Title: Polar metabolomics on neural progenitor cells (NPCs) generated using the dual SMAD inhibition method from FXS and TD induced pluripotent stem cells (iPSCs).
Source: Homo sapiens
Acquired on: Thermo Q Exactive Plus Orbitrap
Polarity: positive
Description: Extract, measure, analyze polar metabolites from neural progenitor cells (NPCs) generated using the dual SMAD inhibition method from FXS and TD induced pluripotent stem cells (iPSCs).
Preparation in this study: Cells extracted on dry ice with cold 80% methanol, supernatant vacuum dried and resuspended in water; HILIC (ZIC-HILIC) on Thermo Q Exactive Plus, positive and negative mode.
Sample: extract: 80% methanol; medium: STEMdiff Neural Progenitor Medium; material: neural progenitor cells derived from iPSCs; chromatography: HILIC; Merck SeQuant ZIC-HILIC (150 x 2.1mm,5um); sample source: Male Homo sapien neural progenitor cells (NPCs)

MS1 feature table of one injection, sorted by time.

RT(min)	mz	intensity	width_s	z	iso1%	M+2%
3.92	163.098	2.2e5	69	-	-	-
3.92	149.074	2.1e5	39	-	-	-
3.92	214.253	2.0e5	80	-	-	-
3.92	144.927	1.8e5	64	-	-	-
3.92	175.098	1.6e5	117	-	-	-
3.92	148.087	1.6e5	90	-	-	-
3.92	218.211	1.4e5	30	-	-	-
3.92	233.078	9.7e4	29	-	-	-
3.92	167.118	8.5e4	43	-	-	-
3.92	160.116	8.1e4	146	-	-	-
3.92	300.202	7.8e4	67	-	-	-
3.92	130.050	7.5e4	99	-	-	-
3.92	177.113	7.4e4	76	-	-	-
3.92	178.097	7.2e4	47	-	-	-
3.92	173.078	6.9e4	9	-	-	-
3.92	219.080	6.8e4	20	-	-	-
3.92	105.045	6.8e4	44	-	-	-
3.92	168.113	6.7e4	84	-	-	-
3.92	111.067	6.6e4	17	-	-	-
3.92	151.061	5.7e4	19	-	-	-
3.92	231.120	5.2e4	16	-	-	-
3.92	153.091	5.2e4	40	-	-	-
3.92	400.887	5.0e4	14	-	-	-
3.92	107.071	4.9e4	23	-	-	-
3.92	205.108	4.3e4	9	-	-	-
3.95	136.076	6.5e4	63	-	-	-
3.95	93.041	6.1e4	50	-	-	-
3.95	184.073	5.6e4	20	-	-	-
3.95	322.910	4.4e4	10	-	-	-
3.95	183.113	4.2e4	7	-	-	-
3.95	141.139	4.0e4	10	-	-	-
3.95	169.122	3.6e4	13	-	-	-
3.97	85.029	5.7e4	19	-	-	-
3.97	94.046	4.3e4	16	-	-	-
4.00	156.102	1.1e5	31	-	-	-
4.00	269.161	7.1e4	24	-	-	-
4.00	192.102	5.8e4	50	-	-	-
4.02	392.287	5.6e4	9	-	-	-
4.02	216.123	4.3e4	11	-	-	-
4.04	128.071	2.4e5	184	-	-	-
